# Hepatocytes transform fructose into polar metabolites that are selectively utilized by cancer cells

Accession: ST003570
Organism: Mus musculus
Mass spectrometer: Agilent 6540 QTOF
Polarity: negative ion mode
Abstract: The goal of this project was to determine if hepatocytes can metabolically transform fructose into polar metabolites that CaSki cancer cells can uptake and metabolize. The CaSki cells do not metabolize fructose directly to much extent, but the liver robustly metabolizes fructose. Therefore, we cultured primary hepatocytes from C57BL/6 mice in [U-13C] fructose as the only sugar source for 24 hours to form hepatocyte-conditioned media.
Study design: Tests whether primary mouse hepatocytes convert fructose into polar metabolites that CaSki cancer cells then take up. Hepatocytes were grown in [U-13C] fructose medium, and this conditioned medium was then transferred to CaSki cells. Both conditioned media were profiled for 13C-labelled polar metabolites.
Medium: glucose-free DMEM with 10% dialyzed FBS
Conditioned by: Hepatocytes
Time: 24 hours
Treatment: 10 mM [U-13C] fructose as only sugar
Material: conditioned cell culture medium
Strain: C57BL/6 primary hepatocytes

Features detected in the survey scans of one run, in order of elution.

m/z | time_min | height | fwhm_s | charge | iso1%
1049.985 | 0.36 | 7.4e2 | 14 | - | -
258.919 | 0.36 | 6.5e2 | 9 | - | -
732.097 | 0.36 | 6.2e2 | 6 | - | -
346.880 | 0.38 | 1.2e3 | 11 | - | -
428.844 | 0.38 | 7.2e2 | 11 | - | -
885.701 | 0.38 | 7.1e2 | 12 | - | -
166.059 | 0.40 | 1.7e3 | 8 | - | -
124.001 | 0.40 | 1.3e3 | 12 | - | -
799.732 | 0.40 | 9.7e2 | 33 | - | -
172.967 | 0.40 | 8.5e2 | 15 | - | -
895.365 | 0.40 | 7.2e2 | 9 | - | -
1071.972 | 0.40 | 6.6e2 | 8 | - | -
1097.650 | 0.40 | 6.3e2 | 7 | - | -
346.875 | 0.41 | 1.2e3 | 7 | - | -
325.190 | 0.41 | 8.8e2 | 12 | - | -
830.048 | 0.41 | 8.2e2 | 11 | - | -
149.003 | 0.41 | 7.3e2 | 20 | - | -
1196.601 | 0.41 | 6.5e2 | 7 | - | -
1001.661 | 0.41 | 6.2e2 | 9 | - | -
417.844 | 0.41 | 6.2e2 | 10 | - | -
229.944 | 0.43 | 1.2e3 | 5 | - | -
754.091 | 0.43 | 7.2e2 | 9 | - | -
873.374 | 0.43 | 6.5e2 | 7 | - | -
914.033 | 0.43 | 5.7e2 | 6 | - | -
1147.938 | 0.43 | 5.7e2 | 13 | - | -
256.242 | 0.45 | 1.6e3 | 13 | - | -
178.844 | 0.45 | 1.1e3 | 19 | - | -
494.972 | 0.45 | 9.7e2 | 21 | - | -
673.772 | 0.45 | 8.9e2 | 8 | - | -
186.975 | 0.45 | 5.8e2 | 21 | - | -
779.741 | 0.48 | 8.1e2 | 20 | - | -
1117.645 | 0.48 | 6.8e2 | 25 | - | -
185.079 | 0.50 | 9.8e2 | 10 | - | -
118.959 | 0.50 | 6.6e2 | 16 | - | -
408.862 | 0.51 | 7.2e2 | 16 | - | -
428.847 | 0.51 | 7.1e2 | 9 | - | -
544.967 | 0.51 | 6.3e2 | 9 | - | -
620.791 | 0.51 | 5.9e2 | 16 | - | -
1147.957 | 0.53 | 7.8e2 | 10 | - | -
991.662 | 0.53 | 7.1e2 | 32 | - | -
272.022 | 0.58 | 9.0e2 | 13 | - | -
494.979 | 0.58 | 8.8e2 | 7 | - | -
330.900 | 0.58 | 6.7e2 | 12 | - | -
994.937 | 0.58 | 5.7e2 | 8 | - | -
738.765 | 0.60 | 1.4e3 | 35 | - | -
105.941 | 0.60 | 1.1e3 | 10 | - | -
281.252 | 0.60 | 6.4e2 | 34 | - | -
1030.657 | 0.60 | 6.3e2 | 15 | - | -
944.032 | 0.60 | 5.7e2 | 24 | - | -
1064.633 | 0.60 | 5.7e2 | 6 | - | -
559.815 | 0.61 | 1.0e3 | 16 | - | -
185.975 | 0.61 | 6.8e2 | 6 | - | -
348.872 | 0.63 | 1.2e3 | 7 | - | -
214.838 | 0.63 | 7.4e2 | 17 | - | -
169.102 | 0.63 | 7.1e2 | 10 | - | -
772.747 | 0.63 | 6.4e2 | 23 | - | -
121.028 | 0.63 | 6.3e2 | 10 | - | -
966.011 | 0.63 | 5.9e2 | 17 | - | -
185.084 | 0.65 | 9.7e2 | 6 | - | -
294.185 | 0.65 | 8.0e2 | 15 | - | -
143.033 | 0.65 | 7.7e2 | 31 | - | -
1001.347 | 0.65 | 6.5e2 | 13 | - | -
381.201 | 0.65 | 6.2e2 | 7 | - | -
284.270 | 0.66 | 1.2e3 | 5 | - | -
123.999 | 0.66 | 1.1e3 | 7 | - | -
325.187 | 0.66 | 1.1e3 | 18 | - | -
178.845 | 0.66 | 1.0e3 | 36 | - | -
142.016 | 0.66 | 7.9e2 | 33 | - | -
375.872 | 0.68 | 7.7e2 | 15 | - | -
991.673 | 0.68 | 6.7e2 | 10 | - | -
107.937 | 0.68 | 6.1e2 | 29 | - | -
378.892 | 0.68 | 6.0e2 | 12 | - | -
832.718 | 0.70 | 9.4e2 | 47 | - | -
1041.975 | 0.70 | 6.3e2 | 6 | - | -
484.858 | 0.70 | 6.2e2 | 10 | - | -
328.908 | 0.71 | 1.0e3 | 21 | - | -
138.942 | 0.71 | 7.5e2 | 6 | - | -
296.906 | 0.71 | 7.0e2 | 9 | - | -
938.697 | 0.71 | 6.9e2 | 7 | - | -
885.706 | 0.71 | 6.8e2 | 25 | - | -
958.672 | 0.71 | 6.7e2 | 8 | - | -
176.848 | 0.71 | 6.2e2 | 7 | - | -
632.799 | 0.73 | 1.4e3 | 33 | - | -
135.947 | 0.73 | 8.3e2 | 11 | - | -
1044.649 | 0.73 | 8.1e2 | 22 | - | -
838.054 | 0.73 | 7.8e2 | 7 | - | -
865.371 | 0.73 | 7.1e2 | 24 | - | -
950.687 | 0.73 | 6.9e2 | 13 | - | -
212.843 | 0.73 | 6.7e2 | 8 | - | -
312.010 | 0.73 | 5.9e2 | 12 | - | -
1090.646 | 0.73 | 5.8e2 | 6 | - | -
347.887 | 0.75 | 1.9e3 | 9 | - | -
124.003 | 0.75 | 9.6e2 | 7 | - | -
950.697 | 0.75 | 9.1e2 | 20 | - | -
134.869 | 0.75 | 6.0e2 | 18 | - | -
758.760 | 0.75 | 5.9e2 | 15 | - | -
726.754 | 0.76 | 9.9e2 | 31 | - | -
122.001 | 0.76 | 8.7e2 | 18 | - | -
149.005 | 0.76 | 7.3e2 | 10 | - | -
272.025 | 0.76 | 6.7e2 | 7 | - | -
984.670 | 0.76 | 6.3e2 | 18 | - | -
196.942 | 0.78 | 1.1e3 | 9 | - | -
864.723 | 0.78 | 6.2e2 | 14 | - | -
652.797 | 0.78 | 6.1e2 | 25 | - | -
123.059 | 0.80 | 1.5e3 | 16 | - | -
105.938 | 0.80 | 1.2e3 | 31 | - | -
401.871 | 0.80 | 9.5e2 | 7 | - | -
1030.653 | 0.80 | 8.7e2 | 17 | - | -
171.965 | 0.80 | 6.4e2 | 22 | - | -
1056.657 | 0.80 | 6.2e2 | 15 | - | -
958.682 | 0.81 | 7.9e2 | 32 | - | -
1006.664 | 0.81 | 7.4e2 | 11 | - | -
1132.624 | 0.81 | 7.3e2 | 47 | - | -
905.704 | 0.81 | 7.1e2 | 8 | - | -
461.898 | 0.81 | 6.8e2 | 20 | - | -
938.684 | 0.81 | 6.4e2 | 6 | - | -
808.066 | 0.81 | 6.3e2 | 14 | - | -
172.965 | 0.83 | 1.2e3 | 9 | - | -
640.783 | 0.83 | 7.9e2 | 22 | - | -
949.355 | 0.83 | 7.0e2 | 11 | - | -
176.845 | 0.83 | 6.4e2 | 21 | - | -
238.982 | 0.83 | 6.0e2 | 10 | - | -
230.987 | 0.85 | 1.2e3 | 15 | - | -
628.775 | 0.85 | 9.3e2 | 34 | - | -
673.774 | 0.85 | 9.1e2 | 19 | - | -
190.949 | 0.85 | 8.0e2 | 8 | - | -
954.658 | 0.85 | 7.5e2 | 11 | - | -
1097.637 | 0.85 | 6.3e2 | 15 | - | -
825.726 | 0.85 | 5.8e2 | 11 | - | -
444.978 | 0.86 | 1.2e3 | 39 | - | -
237.129 | 0.86 | 9.0e2 | 17 | - | -
544.973 | 0.86 | 7.5e2 | 21 | - | -
1011.668 | 0.86 | 6.9e2 | 36 | - | -
95.063 | 0.86 | 6.4e2 | 20 | - | -
1064.649 | 0.86 | 6.3e2 | 21 | - | -
885.693 | 0.88 | 8.6e2 | 12 | - | -
416.845 | 0.90 | 1.5e3 | 20 | - | -
338.911 | 0.90 | 9.1e2 | 14 | - | -
149.008 | 0.90 | 6.6e2 | 8 | - | -
746.753 | 0.91 | 1.1e3 | 24 | - | -
1019.996 | 0.91 | 6.7e2 | 13 | - | -
726.761 | 0.93 | 1.0e3 | 8 | - | -
408.859 | 0.93 | 8.2e2 | 17 | - | -
994.943 | 0.93 | 6.8e2 | 19 | - | -
522.812 | 0.95 | 9.6e2 | 32 | - | -
779.736 | 0.95 | 8.3e2 | 25 | - | -
174.961 | 0.96 | 1.6e3 | 39 | - | -
58.029 | 0.96 | 9.5e2 | 49 | - | -
172.961 | 0.96 | 9.1e2 | 7 | - | -
206.050 | 0.96 | 7.9e2 | 14 | - | -
726.753 | 0.96 | 7.3e2 | 8 | - | -
1089.642 | 0.96 | 7.3e2 | 7 | 1 | 64
401.873 | 0.96 | 6.7e2 | 5 | - | -
137.942 | 0.96 | 6.2e2 | 7 | - | -
562.866 | 0.98 | 1.4e3 | 7 | - | -
287.646 | 1.00 | 1.2e3 | 7 | - | -
693.768 | 1.00 | 1.1e3 | 32 | - | -
490.975 | 1.00 | 6.6e2 | 11 | - | -
1052.637 | 1.01 | 1.3e3 | 43 | - | -
734.748 | 1.01 | 7.0e2 | 6 | - | -
1150.619 | 1.01 | 6.4e2 | 30 | - | -
123.060 | 1.03 | 1.2e3 | 5 | - | -
346.878 | 1.03 | 1.2e3 | 7 | - | -
168.968 | 1.03 | 1.2e3 | 14 | - | -
338.907 | 1.03 | 8.6e2 | 9 | - | -
185.085 | 1.03 | 7.6e2 | 8 | - | -
280.643 | 1.03 | 7.5e2 | 5 | - | -
286.141 | 1.03 | 7.3e2 | 7 | - | -
121.032 | 1.03 | 6.9e2 | 13 | - | -
115.004 | 1.03 | 6.4e2 | 4 | - | -
982.007 | 1.05 | 9.5e2 | 40 | - | -
746.257 | 1.05 | 9.4e2 | 4 | - | -
426.842 | 1.05 | 9.3e2 | 22 | - | -
149.002 | 1.05 | 7.9e2 | 10 | - | -
121.997 | 1.05 | 6.3e2 | 6 | - | -
439.279 | 1.06 | 1.9e3 | 6 | - | -
483.322 | 1.06 | 1.9e3 | 5 | - | -
444.976 | 1.06 | 1.4e3 | 6 | - | -
431.150 | 1.06 | 1.4e3 | 6 | - | -
653.311 | 1.06 | 1.3e3 | 9 | - | -
469.296 | 1.06 | 1.1e3 | 8 | - | -
123.999 | 1.06 | 1.1e3 | 22 | - | -
834.538 | 1.06 | 8.4e2 | 5 | - | -
530.322 | 1.06 | 7.9e2 | 4 | - | -
428.842 | 1.06 | 7.3e2 | 34 | - | -
369.305 | 1.08 | 2.0e3 | 10 | - | -
857.528 | 1.08 | 1.8e3 | 6 | - | -
608.251 | 1.08 | 1.8e3 | 4 | - | -
441.262 | 1.08 | 1.6e3 | 10 | - | -
425.366 | 1.08 | 1.5e3 | 7 | - | -
395.392 | 1.08 | 1.4e3 | 6 | - | -
365.346 | 1.08 | 1.3e3 | 11 | - | -
312.305 | 1.08 | 1.1e3 | 10 | - | -
883.543 | 1.08 | 1.1e3 | 4 | - | -
91.024 | 1.08 | 8.7e2 | 39 | - | -
288.899 | 1.08 | 8.6e2 | 35 | - | -
439.378 | 1.08 | 8.4e2 | 6 | - | -
594.967 | 1.08 | 8.2e2 | 34 | - | -
543.324 | 1.08 | 8.0e2 | 7 | - | -
341.270 | 1.10 | 2.1e3 | 9 | - | -
497.177 | 1.10 | 1.2e3 | 4 | - | -
328.236 | 1.11 | 1.9e3 | 5 | - | -
337.059 | 1.11 | 1.9e3 | 6 | - | -
313.240 | 1.11 | 1.7e3 | 9 | - | -
241.072 | 1.11 | 1.4e3 | 5 | - | -
187.105 | 1.11 | 1.1e3 | 9 | - | -
267.229 | 1.11 | 1.1e3 | 4 | - | -
180.990 | 1.11 | 6.5e2 | 9 | - | -
213.188 | 1.13 | 1.8e3 | 6 | - | -
1175.791 | 1.13 | 1.6e3 | 7 | 1 | 79
272.130 | 1.13 | 1.6e3 | 5 | - | -
178.845 | 1.13 | 9.1e2 | 20 | - | -
540.188 | 1.13 | 8.6e2 | 6 | - | -
605.352 | 1.13 | 7.8e2 | 5 | - | -
337.317 | 1.13 | 7.3e2 | 5 | - | -
291.000 | 1.15 | 2.1e3 | 8 | - | -
916.607 | 1.15 | 1.5e3 | 6 | - | -
95.982 | 1.15 | 1.4e3 | 112 | - | -
236.107 | 1.15 | 1.2e3 | 6 | - | -
346.875 | 1.15 | 1.2e3 | 11 | - | -
320.606 | 1.15 | 1.2e3 | 6 | - | -
790.551 | 1.15 | 1.2e3 | 5 | - | -
207.071 | 1.15 | 1.1e3 | 4 | - | -
118.961 | 1.15 | 8.9e2 | 18 | - | -
994.941 | 1.15 | 8.0e2 | 38 | - | -
238.983 | 1.15 | 7.9e2 | 9 | - | -
138.941 | 1.15 | 7.6e2 | 9 | - | -
656.235 | 1.16 | 1.9e3 | 6 | - | -
599.328 | 1.16 | 1.7e3 | 10 | - | -
381.217 | 1.16 | 1.7e3 | 8 | - | -
796.400 | 1.16 | 1.2e3 | 5 | - | -
335.216 | 1.16 | 1.2e3 | 8 | - | -
132.870 | 1.16 | 1.1e3 | 22 | - | -
371.247 | 1.16 | 8.3e2 | 5 | - | -
401.229 | 1.16 | 7.6e2 | 6 | - | -
259.122 | 1.16 | 5.8e2 | 7 | - | -
498.294 | 1.18 | 1.9e3 | 5 | - | -
387.216 | 1.18 | 1.9e3 | 7 | - | -
536.508 | 1.18 | 1.7e3 | 7 | - | -
496.278 | 1.18 | 1.6e3 | 6 | - | -
393.205 | 1.18 | 1.4e3 | 4 | - | -
499.308 | 1.18 | 1.4e3 | 6 | - | -
384.206 | 1.18 | 1.3e3 | 6 | - | -
892.578 | 1.18 | 1.2e3 | 14 | - | -
461.254 | 1.18 | 1.2e3 | 6 | - | -
834.593 | 1.18 | 1.1e3 | 9 | - | -
795.562 | 1.18 | 1.1e3 | 11 | - | -
169.101 | 1.18 | 1.1e3 | 11 | - | -
854.593 | 1.18 | 8.4e2 | 6 | - | -
336.330 | 1.20 | 1.7e3 | 11 | - | -
512.275 | 1.20 | 1.6e3 | 12 | - | -
904.561 | 1.20 | 1.4e3 | 6 | 1 | 59
373.069 | 1.20 | 9.6e2 | 4 | - | -
123.993 | 1.20 | 9.3e2 | 8 | - | -
594.976 | 1.20 | 9.1e2 | 10 | - | -
644.969 | 1.20 | 8.7e2 | 25 | - | -
98.967 | 1.20 | 7.6e2 | 28 | - | -
122.001 | 1.20 | 6.7e2 | 6 | - | -
791.598 | 1.21 | 1.8e3 | 12 | - | -
766.563 | 1.21 | 1.5e3 | 9 | - | -
155.110 | 1.21 | 1.4e3 | 5 | - | -
245.996 | 1.21 | 1.1e3 | 7 | - | -
459.304 | 1.21 | 1.0e3 | 8 | - | -
268.931 | 1.21 | 9.9e2 | 8 | - | -
241.079 | 1.21 | 9.6e2 | 8 | - | -
845.613 | 1.23 | 2.0e3 | 6 | - | -
693.309 | 1.23 | 1.8e3 | 4 | - | -
343.220 | 1.23 | 1.3e3 | 10 | - | -
807.563 | 1.23 | 9.5e2 | 6 | - | -
749.558 | 1.23 | 8.7e2 | 7 | - | -
789.587 | 1.23 | 6.9e2 | 10 | - | -
785.549 | 1.25 | 1.4e3 | 8 | - | -
541.026 | 1.25 | 1.2e3 | 5 | - | -
490.978 | 1.25 | 1.0e3 | 12 | - | -
199.012 | 1.25 | 8.6e2 | 14 | - | -
85.030 | 1.25 | 8.3e2 | 7 | - | -
761.555 | 1.26 | 1.5e3 | 10 | - | -
59.013 | 1.26 | 1.3e3 | 12 | - | -
149.004 | 1.26 | 9.0e2 | 8 | - | -
212.839 | 1.26 | 7.8e2 | 14 | - | -
944.952 | 1.28 | 8.1e2 | 25 | - | -
204.979 | 1.30 | 1.4e3 | 12 | - | -
431.233 | 1.30 | 1.3e3 | 11 | - | -
544.977 | 1.30 | 1.1e3 | 12 | - | -
196.941 | 1.30 | 1.0e3 | 9 | - | -
214.835 | 1.30 | 1.0e3 | 20 | - | -
189.948 | 1.30 | 1.0e3 | 10 | - | -
71.014 | 1.30 | 7.0e2 | 9 | - | -
146.982 | 1.31 | 1.1e3 | 17 | - | -
198.190 | 1.31 | 1.1e3 | 9 | - | -
150.099 | 1.31 | 9.6e2 | 11 | - | -
587.374 | 1.33 | 1.9e3 | 9 | - | -
628.333 | 1.33 | 1.5e3 | 6 | - | -
199.061 | 1.33 | 1.2e3 | 6 | - | -
105.938 | 1.33 | 1.1e3 | 17 | - | -
377.062 | 1.33 | 1.1e3 | 4 | - | -
480.317 | 1.33 | 8.7e2 | 7 | - | -
115.004 | 1.33 | 7.4e2 | 15 | - | -
694.960 | 1.33 | 7.4e2 | 10 | - | -
347.890 | 1.33 | 6.9e2 | 7 | - | -
426.845 | 1.33 | 6.6e2 | 8 | - | -
315.186 | 1.35 | 1.6e3 | 7 | - | -
604.331 | 1.35 | 1.6e3 | 8 | - | -
606.344 | 1.35 | 1.5e3 | 9 | - | -
183.102 | 1.35 | 1.1e3 | 11 | - | -
159.101 | 1.35 | 6.9e2 | 6 | - | -
107.937 | 1.35 | 5.8e2 | 8 | - | -
207.015 | 1.36 | 1.9e3 | 8 | - | -
580.330 | 1.36 | 1.2e3 | 7 | - | -
123.060 | 1.36 | 1.1e3 | 12 | - | -
253.095 | 1.36 | 8.6e2 | 7 | - | -
894.602 | 1.36 | 8.5e2 | 6 | - | -
196.869 | 1.36 | 7.7e2 | 6 | - | -
238.931 | 1.36 | 7.5e2 | 10 | - | -
1014.679 | 1.36 | 6.0e2 | 5 | - | -
409.236 | 1.38 | 9.6e2 | 8 | - | -
581.320 | 1.38 | 8.1e2 | 8 | - | -
214.838 | 1.38 | 7.9e2 | 7 | - | -
594.974 | 1.38 | 7.6e2 | 8 | - | -
127.900 | 1.38 | 6.6e2 | 18 | - | -
840.707 | 1.40 | 1.2e3 | 35 | - | -
578.313 | 1.40 | 1.1e3 | 7 | - | -
346.878 | 1.40 | 9.7e2 | 13 | - | -
946.667 | 1.40 | 8.7e2 | 19 | - | -
554.318 | 1.40 | 8.1e2 | 4 | - | -
369.317 | 1.40 | 7.8e2 | 6 | - | -
348.879 | 1.40 | 7.1e2 | 8 | - | -
628.783 | 1.40 | 6.7e2 | 7 | - | -
117.959 | 1.40 | 6.6e2 | 21 | - | -
147.087 | 1.41 | 1.9e3 | 5 | - | -
522.810 | 1.41 | 1.1e3 | 10 | - | -
268.927 | 1.41 | 9.7e2 | 14 | - | -
91.022 | 1.41 | 9.4e2 | 21 | - | -
75.046 | 1.41 | 9.4e2 | 4 | - | -
236.097 | 1.43 | 1.8e3 | 4 | - | -
323.116 | 1.43 | 1.6e3 | 16 | - | -
982.002 | 1.43 | 9.2e2 | 12 | - | -
311.171 | 1.45 | 1.5e3 | 10 | - | -
560.980 | 1.45 | 1.0e3 | 5 | - | -
185.082 | 1.46 | 2.1e3 | 12 | - | -
429.632 | 1.46 | 1.9e3 | 6 | - | -
176.526 | 1.46 | 1.8e3 | 5 | - | -
128.038 | 1.46 | 1.2e3 | 9 | - | -
197.079 | 1.46 | 1.1e3 | 8 | - | -
155.068 | 1.46 | 9.1e2 | 7 | - | -
393.033 | 1.46 | 8.5e2 | 4 | - | -
139.010 | 1.46 | 7.2e2 | 10 | - | -
217.113 | 1.48 | 1.5e3 | 7 | - | -
338.975 | 1.48 | 1.1e3 | 11 | - | -
143.032 | 1.48 | 9.2e2 | 24 | - | -
158.993 | 1.48 | 8.2e2 | 11 | - | -
488.966 | 1.48 | 8.0e2 | 8 | - | -
99.041 | 1.48 | 7.6e2 | 10 | - | -
238.980 | 1.50 | 1.4e3 | 8 | - | -
671.126 | 1.50 | 9.0e2 | 7 | - | -
251.107 | 1.50 | 7.4e2 | 5 | - | -
424.985 | 1.51 | 1.4e3 | 15 | - | -
146.982 | 1.51 | 1.1e3 | 9 | - | -
422.986 | 1.51 | 1.1e3 | 18 | - | -
324.889 | 1.51 | 7.9e2 | 7 | - | -
137.038 | 1.53 | 2.0e3 | 8 | - | -
145.075 | 1.53 | 1.9e3 | 11 | - | -
288.900 | 1.53 | 1.0e3 | 10 | - | -
612.807 | 1.53 | 9.3e2 | 7 | - | -
218.924 | 1.53 | 8.0e2 | 14 | - | -
162.961 | 1.55 | 2.0e3 | 40 | - | -
240.089 | 1.55 | 1.7e3 | 7 | - | -
169.101 | 1.55 | 1.3e3 | 17 | - | -
262.070 | 1.55 | 7.8e2 | 5 | - | -
347.890 | 1.55 | 6.5e2 | 13 | - | -
381.008 | 1.56 | 9.9e2 | 13 | - | -
189.945 | 1.56 | 9.7e2 | 15 | - | -
456.846 | 1.56 | 9.3e2 | 9 | - | -
236.932 | 1.56 | 8.1e2 | 10 | - | -
272.023 | 1.56 | 7.3e2 | 5 | - | -
280.921 | 1.56 | 6.0e2 | 13 | - | -
237.128 | 1.56 | 5.9e2 | 5 | - | -
167.965 | 1.58 | 1.6e3 | 32 | - | -
189.056 | 1.58 | 1.0e3 | 8 | - | -
946.670 | 1.58 | 9.5e2 | 6 | - | -
168.965 | 1.58 | 9.1e2 | 6 | - | -
201.116 | 1.58 | 7.8e2 | 7 | - | -
258.920 | 1.58 | 7.2e2 | 10 | - | -
734.743 | 1.58 | 6.7e2 | 28 | - | -
250.035 | 1.60 | 1.1e3 | 30 | - | -
379.009 | 1.60 | 1.0e3 | 14 | - | -
212.838 | 1.60 | 9.1e2 | 13 | - | -
1036.654 | 1.60 | 6.3e2 | 7 | - | -
348.874 | 1.61 | 2.0e3 | 34 | - | -
379.015 | 1.61 | 1.1e3 | 13 | - | -
194.871 | 1.61 | 8.2e2 | 19 | - | -
335.090 | 1.61 | 7.7e2 | 8 | - | -
1052.642 | 1.61 | 7.2e2 | 7 | - | -
328.910 | 1.63 | 1.6e3 | 22 | - | -
824.736 | 1.63 | 9.6e2 | 13 | - | -
165.047 | 1.63 | 8.3e2 | 9 | - | -
962.645 | 1.63 | 6.2e2 | 10 | - | -
334.097 | 1.65 | 1.2e3 | 13 | - | -
179.047 | 1.65 | 9.1e2 | 10 | - | -
58.031 | 1.66 | 7.0e2 | 36 | - | -
